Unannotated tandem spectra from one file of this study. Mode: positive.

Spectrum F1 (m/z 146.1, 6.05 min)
```text
129.9; 100
128.9; 26
128.0; 40
126.9; 10
122.8; 1
122.0; 1
117.9; 5
116.9; 2
105.0; 2
104.0; 12
101.1; 4
100.0; 5
99.0; 2
98.0; 1
96.9; 1
87.0; 8
86.0; 4
84.9; 2
60.1; 2
```

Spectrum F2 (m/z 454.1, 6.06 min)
```text
438.3; 4
437.1; 23
436.2; 36
435.1; 40
411.2; 5
410.2; 8
409.1; 6
408.0; 12
406.9; 8
394.1; 18
393.0; 13
387.0; 7
382.2; 5
381.0; 5
364.8; 13
363.8; 100
363.0; 36
338.1; 16
337.0; 7
326.1; 8
325.1; 6
307.1; 4
305.0; 5
291.1; 7
274.0; 17
273.0; 7
266.1; 6
140.0; 10
```

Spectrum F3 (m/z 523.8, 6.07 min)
```text
506.2; 61
505.2; 100
504.2; 45
494.1; 20
492.2; 12
490.1; 11
487.9; 11
487.1; 16
479.1; 14
477.0; 18
463.0; 24
454.9; 12
443.7; 12
443.0; 54
433.9; 41
394.0; 13
377.0; 12
376.0; 14
365.1; 20
362.0; 12
361.1; 13
353.0; 56
343.1; 15
298.2; 24
272.0; 12
270.4; 19
248.1; 11
180.9; 32
```

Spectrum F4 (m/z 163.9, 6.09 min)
```text
152.0; 3
151.5; 35
146.9; 5
145.9; 59
145.0; 100
144.0; 2
142.9; 34
136.1; 6
135.1; 13
133.9; 4
132.9; 9
127.0; 2
122.0; 43
120.9; 16
120.0; 7
119.0; 3
118.1; 14
117.0; 7
107.0; 37
106.0; 2
105.0; 24
104.0; 2
102.9; 11
102.0; 3
100.0; 2
89.0; 6
81.0; 6
62.9; 9
```

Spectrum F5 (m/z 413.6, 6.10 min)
```text
397.2; 11
396.1; 49
395.1; 100
394.2; 21
384.6; 53
378.0; 8
377.0; 20
369.1; 12
368.1; 14
366.8; 73
354.2; 14
352.9; 64
338.0; 12
324.1; 12
323.0; 25
322.1; 12
316.0; 9
307.0; 14
302.2; 9
301.1; 94
299.1; 9
292.9; 12
282.1; 8
281.1; 9
278.0; 8
250.9; 10
242.0; 10
136.1; 9
```

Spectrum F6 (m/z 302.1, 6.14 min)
```text
292.9; 8
292.0; 8
285.0; 53
284.0; 100
283.0; 87
274.1; 7
273.1; 18
258.9; 13
258.0; 11
257.0; 16
256.0; 34
255.1; 14
245.0; 28
243.1; 8
241.1; 20
226.8; 8
226.1; 8
212.9; 23
212.0; 11
211.0; 10
204.0; 8
189.1; 8
186.0; 30
172.0; 10
170.9; 21
147.0; 13
116.0; 19
110.0; 6
```

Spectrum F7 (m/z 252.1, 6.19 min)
```text
242.9; 12
241.9; 9
235.0; 29
234.0; 77
232.9; 68
224.9; 9
224.1; 9
223.1; 68
220.9; 6
215.0; 10
208.9; 6
208.0; 49
207.0; 14
206.0; 9
204.9; 10
192.9; 22
192.0; 16
190.9; 100
188.9; 6
178.0; 11
166.0; 39
165.0; 13
162.0; 8
151.8; 9
148.9; 25
137.0; 13
119.9; 6
110.0; 10
```

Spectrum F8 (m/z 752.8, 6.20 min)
```text
735.3; 70
734.1; 100
733.2; 63
723.1; 19
708.4; 21
706.9; 42
693.1; 93
684.0; 19
679.4; 24
670.4; 20
661.7; 34
652.3; 20
636.3; 18
635.2; 20
633.1; 81
631.4; 25
591.1; 22
590.1; 20
585.2; 24
573.3; 77
572.0; 18
531.0; 30
529.9; 25
527.0; 18
471.0; 25
470.2; 26
429.2; 27
411.1; 39
```

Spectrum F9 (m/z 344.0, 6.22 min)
```text
334.3; 12
327.0; 25
326.0; 88
325.0; 100
307.2; 9
301.1; 13
300.0; 7
297.9; 7
297.0; 20
284.0; 17
283.1; 10
272.0; 10
268.9; 8
263.0; 8
255.2; 6
254.1; 16
253.0; 7
240.0; 10
238.0; 6
232.9; 6
230.2; 6
229.0; 6
228.0; 29
207.1; 7
162.9; 63
162.0; 27
118.1; 11
116.0; 7
```

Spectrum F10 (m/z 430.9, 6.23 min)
```text
421.1; 15
414.1; 7
412.9; 100
412.0; 38
400.0; 23
395.8; 10
394.8; 94
384.9; 10
377.9; 14
376.9; 76
371.0; 8
358.8; 13
350.0; 11
348.8; 62
348.0; 16
342.0; 7
340.8; 20
339.9; 41
316.0; 10
271.0; 7
268.0; 16
250.8; 48
250.0; 9
214.9; 23
206.1; 8
204.9; 49
187.0; 15
127.0; 8
```

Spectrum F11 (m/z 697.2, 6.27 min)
```text
680.2; 2
679.2; 8
678.1; 10
677.2; 5
653.2; 3
651.2; 4
650.3; 3
649.5; 3
636.1; 3
606.8; 3
605.9; 7
576.0; 3
550.0; 5
549.0; 5
535.0; 3
529.2; 3
528.1; 10
527.1; 38
525.8; 26
524.8; 100
524.1; 26
517.1; 6
516.0; 6
429.1; 4
387.0; 2
354.9; 6
354.0; 16
353.1; 2
```

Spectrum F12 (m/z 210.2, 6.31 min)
```text
200.6; 7
193.9; 9
192.9; 37
191.9; 76
191.0; 100
183.0; 25
182.1; 10
181.0; 31
173.8; 10
173.0; 18
168.9; 16
167.9; 7
167.0; 16
165.9; 26
165.0; 10
164.0; 26
163.0; 17
153.0; 12
152.0; 8
151.0; 11
149.9; 12
149.0; 20
138.9; 7
136.1; 7
125.0; 7
123.0; 13
96.0; 75
95.1; 8
```

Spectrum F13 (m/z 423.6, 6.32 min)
```text
413.7; 4
407.1; 9
406.1; 56
405.1; 100
404.1; 19
393.3; 4
389.0; 4
388.0; 15
387.1; 7
386.1; 3
380.1; 3
377.9; 4
377.0; 13
376.2; 10
366.0; 5
365.0; 37
364.0; 5
362.9; 14
361.1; 10
360.0; 38
347.1; 5
346.0; 31
341.6; 3
338.2; 3
333.0; 4
277.0; 4
266.2; 4
237.0; 4
```

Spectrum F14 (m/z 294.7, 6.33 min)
```text
286.0; 2
285.3; 2
284.5; 2
277.9; 3
277.0; 30
276.0; 100
266.8; 2
259.0; 4
252.1; 2
250.0; 3
248.9; 13
248.0; 5
235.0; 4
234.1; 8
233.1; 2
217.0; 1
205.9; 1
203.9; 1
197.1; 2
195.9; 1
172.1; 2
166.0; 13
165.2; 1
162.1; 1
149.0; 3
140.0; 1
123.1; 2
120.1; 1
```

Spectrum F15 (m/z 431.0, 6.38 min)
```text
421.0; 30
414.0; 27
413.0; 100
412.1; 50
400.0; 48
396.0; 19
394.9; 94
394.2; 11
385.1; 21
377.8; 24
376.8; 67
370.9; 13
359.7; 13
358.8; 19
350.0; 14
348.8; 89
348.0; 28
341.1; 12
340.5; 43
339.6; 25
316.1; 11
311.2; 13
268.0; 21
250.9; 51
214.9; 27
205.9; 14
204.9; 50
186.9; 14
```

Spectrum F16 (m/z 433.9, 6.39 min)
```text
425.0; 1
423.9; 1
416.1; 7
415.1; 5
407.2; 2
405.0; 1
398.0; 2
391.0; 100
389.1; 1
387.9; 6
386.9; 25
373.9; 2
373.0; 2
366.0; 9
365.0; 41
353.1; 8
347.0; 7
344.0; 3
342.9; 2
326.8; 1
273.0; 5
272.1; 2
271.0; 2
228.9; 5
206.9; 4
```

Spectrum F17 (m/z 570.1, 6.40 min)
```text
554.2; 21
553.2; 16
552.2; 32
551.3; 100
550.6; 3
525.1; 4
523.0; 5
510.0; 4
509.0; 16
483.3; 4
480.0; 3
479.0; 5
467.1; 6
455.3; 5
454.1; 7
406.9; 7
399.1; 4
397.6; 3
385.2; 5
369.2; 4
351.2; 9
341.2; 14
327.1; 3
324.2; 5
323.2; 27
313.2; 4
309.3; 8
295.2; 5
```

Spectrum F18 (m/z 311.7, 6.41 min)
```text
302.7; 13
302.0; 15
296.2; 19
294.9; 28
294.0; 87
293.0; 100
284.3; 27
283.1; 54
281.8; 21
280.9; 37
276.1; 15
270.0; 29
269.0; 33
268.1; 37
267.2; 35
266.0; 25
265.1; 23
253.9; 15
252.1; 38
251.1; 15
250.4; 15
235.9; 12
230.9; 36
229.9; 14
222.1; 19
211.0; 23
182.2; 13
130.1; 16
```

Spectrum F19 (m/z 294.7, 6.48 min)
```text
286.0; 3
284.6; 5
278.0; 6
277.0; 48
276.0; 100
267.1; 5
266.0; 5
264.1; 4
260.2; 2
259.1; 9
252.0; 5
251.0; 4
250.1; 4
249.0; 23
248.0; 10
234.9; 6
234.0; 11
233.2; 4
221.0; 2
213.2; 3
207.1; 3
206.1; 4
204.8; 2
196.9; 5
172.0; 5
166.1; 19
149.1; 5
130.0; 3
```

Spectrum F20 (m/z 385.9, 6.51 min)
```text
376.6; 4
376.0; 6
369.0; 9
368.1; 32
367.0; 64
358.1; 6
354.9; 5
349.0; 8
341.0; 7
340.1; 8
338.9; 15
326.1; 7
324.9; 100
304.1; 5
295.9; 7
294.9; 58
287.1; 16
286.0; 7
285.1; 5
276.8; 14
272.1; 5
270.0; 9
264.9; 4
252.0; 5
205.9; 6
205.0; 15
204.0; 6
202.9; 12
```

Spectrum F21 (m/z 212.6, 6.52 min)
```text
203.3; 6
202.5; 3
199.8; 34
196.1; 5
194.9; 100
193.9; 53
192.0; 8
190.9; 5
185.0; 5
184.1; 10
183.1; 3
177.0; 7
170.9; 4
170.0; 6
169.0; 6
168.1; 7
166.9; 7
165.9; 12
153.1; 4
151.9; 7
151.0; 4
141.0; 10
140.1; 3
123.0; 5
115.9; 13
109.9; 5
84.1; 5
69.9; 6
```

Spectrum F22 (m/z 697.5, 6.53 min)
```text
680.2; 9
679.1; 12
678.4; 8
677.8; 11
653.1; 7
650.8; 20
636.8; 7
635.9; 11
606.9; 23
606.2; 20
561.1; 5
551.0; 7
550.0; 9
549.1; 9
535.1; 6
529.1; 6
528.1; 24
527.1; 91
526.2; 34
525.7; 34
525.2; 100
524.5; 54
517.0; 21
516.0; 9
429.0; 7
360.2; 5
355.0; 23
354.0; 27
```

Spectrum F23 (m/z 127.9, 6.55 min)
```text
128.0; 3
111.0; 1
109.9; 36
108.9; 100
107.9; 1
100.0; 5
98.9; 13
96.9; 2
86.0; 8
84.9; 6
83.9; 20
83.0; 8
81.9; 11
81.0; 5
72.0; 1
71.0; 3
70.0; 3
69.0; 3
57.0; 2
```

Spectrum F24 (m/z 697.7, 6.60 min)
```text
681.2; 4
680.2; 11
679.1; 12
678.2; 9
653.2; 4
651.0; 8
650.0; 6
636.8; 3
607.2; 11
606.6; 12
606.0; 7
560.9; 4
550.0; 5
549.0; 4
529.2; 5
528.1; 13
527.1; 47
526.1; 48
525.1; 100
524.1; 8
517.0; 14
516.0; 7
429.1; 4
365.0; 5
360.4; 10
356.1; 3
355.1; 16
354.1; 16
```

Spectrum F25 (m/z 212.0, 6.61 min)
```text
202.6; 6
202.0; 8
200.5; 6
199.8; 100
195.0; 38
193.9; 87
193.0; 79
191.0; 9
184.1; 14
183.1; 77
175.0; 16
170.0; 8
169.0; 15
167.2; 9
166.1; 21
165.0; 12
155.0; 10
153.0; 7
152.1; 13
151.0; 21
150.0; 45
149.0; 5
141.0; 10
109.9; 7
109.0; 5
86.1; 35
84.0; 30
69.9; 17
```

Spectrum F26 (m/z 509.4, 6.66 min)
```text
492.1; 17
491.1; 49
490.1; 17
478.1; 3
476.1; 11
475.0; 62
466.2; 3
463.1; 3
449.0; 4
447.7; 3
445.1; 6
443.8; 3
427.1; 3
419.1; 3
418.1; 4
388.0; 4
365.0; 3
364.0; 12
348.1; 15
347.0; 100
338.0; 3
330.1; 7
329.0; 59
311.0; 3
306.1; 7
295.1; 3
209.0; 3
166.1; 4
```

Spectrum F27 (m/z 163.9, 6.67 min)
```text
151.8; 2
147.0; 2
145.9; 44
144.9; 100
144.0; 2
143.0; 5
136.0; 6
135.0; 22
134.1; 2
132.9; 8
121.9; 26
121.0; 29
119.9; 5
118.9; 2
117.9; 8
116.9; 6
107.0; 38
105.9; 2
104.9; 34
103.0; 9
102.1; 6
101.1; 2
95.1; 5
93.1; 2
91.0; 2
89.0; 5
81.0; 9
62.9; 8
```

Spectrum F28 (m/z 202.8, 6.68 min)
```text
190.3; 5
186.0; 11
185.0; 100
183.9; 35
175.1; 15
174.2; 8
173.1; 5
161.0; 14
160.1; 8
159.0; 5
157.9; 11
156.9; 41
147.0; 6
146.0; 10
145.1; 5
142.9; 41
142.0; 9
132.0; 11
130.0; 7
129.1; 10
121.1; 4
118.1; 30
116.1; 5
112.9; 7
108.1; 4
100.0; 5
86.0; 32
83.9; 9
```

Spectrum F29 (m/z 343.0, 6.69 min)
```text
334.3; 2
333.0; 3
326.1; 11
325.0; 34
324.1; 15
314.1; 2
307.0; 3
299.1; 2
298.0; 3
297.0; 6
296.0; 2
283.0; 3
281.0; 2
272.1; 2
261.0; 2
254.1; 2
244.2; 2
240.2; 2
228.0; 6
227.1; 2
213.0; 3
209.9; 4
162.9; 13
162.0; 100
145.0; 2
140.1; 6
118.0; 2
116.0; 2
```

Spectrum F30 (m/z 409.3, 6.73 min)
```text
399.9; 6
399.2; 7
392.1; 8
391.0; 100
390.1; 91
380.0; 18
373.2; 6
372.1; 13
365.0; 13
364.0; 6
363.2; 8
362.3; 33
349.0; 19
348.0; 13
338.3; 9
296.2; 7
294.1; 7
293.1; 7
292.2; 7
279.1; 4
278.0; 11
266.2; 18
250.2; 24
249.1; 7
247.1; 9
246.1; 7
222.1; 5
221.0; 10
```

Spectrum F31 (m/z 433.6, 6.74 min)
```text
423.4; 2
416.1; 11
415.1; 13
414.1; 8
401.0; 3
400.1; 6
398.0; 3
396.9; 2
388.0; 11
387.0; 62
373.9; 2
372.8; 3
366.0; 18
365.0; 100
353.5; 2
353.0; 10
349.1; 2
348.1; 6
343.9; 5
342.9; 3
326.9; 2
313.1; 2
302.1; 2
272.0; 4
270.9; 4
253.1; 2
210.9; 2
207.0; 10
```

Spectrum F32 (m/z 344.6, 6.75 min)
```text
336.3; 6
328.0; 6
327.1; 38
326.0; 100
325.0; 55
315.2; 7
308.0; 7
302.2; 7
301.2; 18
300.0; 13
298.8; 9
298.0; 7
297.1; 9
285.0; 9
284.2; 13
283.3; 8
272.1; 19
263.9; 32
262.9; 16
256.2; 7
255.0; 32
254.1; 18
245.2; 7
244.4; 8
232.9; 7
230.0; 7
229.0; 7
228.1; 16
```

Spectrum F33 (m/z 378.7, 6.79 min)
```text
369.6; 4
368.1; 2
362.1; 3
361.1; 18
360.0; 30
359.0; 33
343.0; 4
342.1; 2
341.1; 3
334.1; 4
333.0; 4
332.0; 10
331.3; 4
319.1; 4
317.9; 5
289.2; 4
288.0; 5
263.0; 2
262.0; 4
249.0; 2
247.1; 3
245.0; 5
244.1; 22
243.0; 100
229.9; 2
217.2; 3
213.2; 2
140.1; 3
```

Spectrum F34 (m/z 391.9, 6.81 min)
```text
382.6; 6
378.3; 6
377.2; 30
375.1; 8
374.2; 29
373.1; 100
362.9; 6
361.3; 7
360.2; 13
355.2; 6
349.2; 8
347.2; 12
345.8; 8
345.1; 9
331.0; 15
322.3; 7
306.1; 6
300.9; 8
295.2; 6
294.2; 17
276.2; 8
274.1; 9
262.0; 8
261.0; 12
230.1; 8
229.0; 35
203.1; 17
149.0; 9
```

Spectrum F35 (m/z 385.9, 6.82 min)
```text
369.2; 8
368.1; 19
367.1; 41
358.0; 5
356.9; 3
349.0; 6
341.9; 3
341.1; 4
340.0; 7
338.9; 12
325.9; 9
324.9; 100
324.2; 4
296.1; 3
295.4; 3
294.8; 38
287.0; 12
285.1; 3
276.7; 12
273.0; 3
270.0; 5
255.1; 3
205.9; 4
205.0; 11
203.9; 4
203.0; 8
165.0; 3
139.9; 4
```

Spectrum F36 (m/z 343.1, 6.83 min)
```text
327.1; 2
326.1; 13
325.0; 27
324.1; 12
312.0; 2
301.1; 2
300.0; 2
298.1; 3
297.0; 5
284.1; 2
283.0; 3
281.0; 2
274.5; 2
272.2; 2
256.1; 1
253.9; 2
252.9; 2
252.0; 2
240.2; 3
238.1; 2
228.0; 4
227.0; 3
212.9; 2
210.1; 2
162.9; 16
162.0; 100
140.1; 3
117.8; 2
```

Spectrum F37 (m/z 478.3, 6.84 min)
```text
461.1; 32
460.1; 58
459.2; 100
447.0; 14
435.2; 12
434.1; 19
433.1; 21
431.2; 10
418.9; 18
418.0; 12
417.0; 18
409.1; 12
402.0; 8
397.0; 24
380.1; 8
365.1; 20
360.3; 11
359.0; 11
348.1; 13
317.0; 44
314.9; 8
305.1; 15
297.0; 9
256.9; 13
238.8; 11
197.0; 7
195.0; 10
155.0; 8
```

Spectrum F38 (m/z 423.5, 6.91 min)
```text
413.9; 3
413.0; 2
407.0; 7
406.1; 54
405.1; 100
404.2; 23
393.9; 6
389.1; 3
388.0; 16
387.0; 7
386.0; 2
380.2; 3
378.1; 4
377.1; 12
376.3; 10
366.0; 6
365.0; 58
364.0; 4
362.8; 13
362.1; 3
361.0; 7
360.1; 41
347.0; 7
346.0; 34
333.0; 8
325.1; 3
308.1; 3
276.9; 4
```

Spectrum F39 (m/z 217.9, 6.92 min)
```text
209.1; 4
208.3; 4
201.0; 20
200.0; 100
199.0; 68
189.0; 11
182.0; 7
176.1; 5
175.0; 49
173.9; 4
173.0; 7
172.0; 12
171.0; 14
162.0; 60
158.1; 9
157.1; 18
155.1; 5
150.1; 9
147.0; 12
144.1; 14
142.9; 5
130.1; 4
129.1; 15
116.1; 4
115.0; 5
113.0; 6
83.9; 10
72.0; 4
```

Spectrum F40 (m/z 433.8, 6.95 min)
```text
416.1; 8
415.1; 6
402.8; 1
400.1; 1
398.3; 1
391.0; 28
389.1; 2
388.1; 2
387.0; 58
379.9; 1
374.3; 1
372.9; 2
365.9; 3
365.0; 100
352.9; 4
348.1; 2
347.0; 3
344.1; 3
343.0; 1
326.7; 3
316.1; 1
312.8; 1
273.0; 3
271.9; 3
270.9; 3
253.0; 1
228.8; 2
206.9; 8
```

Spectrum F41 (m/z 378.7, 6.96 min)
```text
362.1; 3
361.0; 25
360.1; 23
359.1; 31
351.1; 2
343.0; 5
341.9; 3
341.1; 2
335.1; 2
334.1; 5
333.0; 4
331.9; 3
331.1; 3
319.1; 2
318.2; 3
317.2; 2
312.9; 2
298.2; 2
293.0; 3
289.1; 4
264.1; 2
262.0; 4
249.0; 3
246.1; 2
245.0; 2
244.0; 13
243.0; 100
215.2; 2
```

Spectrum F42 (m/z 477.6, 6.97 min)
```text
468.2; 9
460.1; 16
459.2; 100
458.2; 47
449.0; 6
448.1; 6
444.2; 11
441.2; 16
433.9; 8
433.1; 16
432.0; 51
417.9; 17
416.9; 22
409.0; 14
397.1; 8
388.0; 10
365.1; 10
363.2; 7
362.3; 14
360.1; 7
357.1; 8
348.1; 39
347.1; 6
345.1; 11
333.0; 7
315.1; 13
314.1; 9
305.1; 9
```

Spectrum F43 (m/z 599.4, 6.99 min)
```text
583.2; 7
582.2; 3
581.3; 16
580.3; 100
562.3; 3
555.2; 2
554.1; 3
553.1; 2
552.0; 2
525.0; 3
508.2; 4
427.2; 7
426.4; 2
418.9; 3
418.0; 2
414.1; 2
370.2; 4
356.2; 2
352.2; 9
351.3; 7
342.1; 10
341.2; 9
338.2; 6
337.2; 5
325.2; 4
324.2; 26
323.2; 23
306.1; 3
```

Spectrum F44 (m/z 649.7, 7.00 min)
```text
632.3; 33
631.3; 100
630.2; 16
604.2; 16
603.2; 36
590.2; 11
589.3; 32
574.3; 16
567.3; 11
550.2; 13
549.3; 8
534.3; 12
527.1; 11
522.2; 12
508.2; 12
507.2; 46
489.2; 14
486.9; 9
478.2; 37
477.2; 16
469.0; 16
464.2; 9
461.2; 9
460.1; 12
449.1; 9
443.1; 32
324.9; 15
307.0; 23
```

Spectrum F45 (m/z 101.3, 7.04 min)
```text
91.6; 3
91.0; 2
90.2; 18
85.0; 10
83.9; 100
82.9; 69
82.0; 7
74.1; 10
73.0; 5
71.9; 14
59.1; 2
58.2; 2
57.2; 7
56.1; 4
55.1; 9
```

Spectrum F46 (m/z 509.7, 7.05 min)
```text
493.2; 4
492.1; 17
491.1; 47
490.2; 11
476.0; 15
475.1; 69
464.1; 3
463.0; 3
450.0; 3
449.0; 5
445.1; 4
428.6; 3
427.8; 3
419.3; 3
381.1; 3
380.0; 3
365.1; 3
364.0; 12
348.0; 17
347.0; 100
346.1; 3
338.1; 3
330.0; 10
329.0; 61
320.1; 4
311.1; 4
306.0; 9
208.8; 4
```

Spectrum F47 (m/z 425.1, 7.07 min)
```text
415.4; 5
408.1; 12
407.1; 52
406.1; 62
389.0; 10
388.0; 5
382.7; 6
382.1; 4
380.2; 7
379.0; 6
378.1; 30
367.0; 7
366.0; 19
365.0; 66
363.9; 6
361.0; 17
347.0; 11
333.9; 5
310.9; 6
310.0; 19
282.0; 17
267.0; 4
266.0; 57
264.9; 40
253.2; 5
238.0; 8
237.0; 100
236.1; 8
```

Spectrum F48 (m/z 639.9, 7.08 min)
```text
622.3; 25
621.3; 100
620.3; 8
594.0; 4
592.9; 3
549.0; 3
528.1; 2
527.1; 6
511.1; 3
468.0; 4
459.2; 3
397.3; 5
384.2; 5
383.2; 26
380.3; 3
379.2; 8
370.4; 5
369.4; 9
366.2; 17
365.2; 68
352.2; 9
351.2; 37
347.2; 7
333.2; 4
302.0; 4
301.0; 9
298.0; 3
297.0; 3
```

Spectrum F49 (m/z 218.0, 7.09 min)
```text
208.5; 4
201.1; 12
200.0; 100
199.0; 82
189.0; 14
187.1; 4
182.0; 9
175.0; 40
174.0; 4
173.0; 9
172.0; 9
171.0; 16
162.0; 31
157.9; 10
156.9; 33
150.0; 6
147.0; 33
143.9; 14
143.1; 10
130.0; 7
129.0; 22
117.0; 6
116.0; 4
115.1; 6
113.0; 5
105.1; 4
84.0; 9
72.1; 9
```

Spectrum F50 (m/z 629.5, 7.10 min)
```text
612.2; 12
611.2; 61
610.3; 100
593.2; 20
585.2; 8
584.1; 10
582.1; 11
570.3; 6
569.2; 31
568.2; 21
567.3; 5
539.1; 9
527.3; 6
513.3; 10
511.3; 15
510.1; 6
509.2; 8
470.2; 9
469.2; 8
468.1; 52
467.1; 50
466.1; 15
448.1; 7
440.2; 16
439.3; 6
386.1; 26
385.2; 22
373.3; 22
```

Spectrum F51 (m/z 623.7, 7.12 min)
```text
606.3; 31
605.3; 100
604.2; 23
579.0; 8
578.1; 10
577.0; 18
563.0; 7
549.0; 6
533.1; 34
532.4; 6
523.1; 7
505.1; 8
494.1; 7
473.0; 9
452.2; 16
451.0; 16
444.0; 8
443.1; 26
395.1; 8
381.0; 9
369.1; 17
365.0; 10
352.2; 14
351.2; 73
338.1; 7
280.9; 14
280.0; 11
229.1; 14
```

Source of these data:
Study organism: Data from multiple bacteria
MS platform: LTQ FT
Preparation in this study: Direct infusion of bacterial extracts or nanoDESI-MS/MS sampling from agar cultures on LTQ FT instrument.
Run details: medium: ISP2 agar; method: nanoDESI-MS/MS direct sampling
Title: Molecular networking as a dereplication strategy -Figure 4
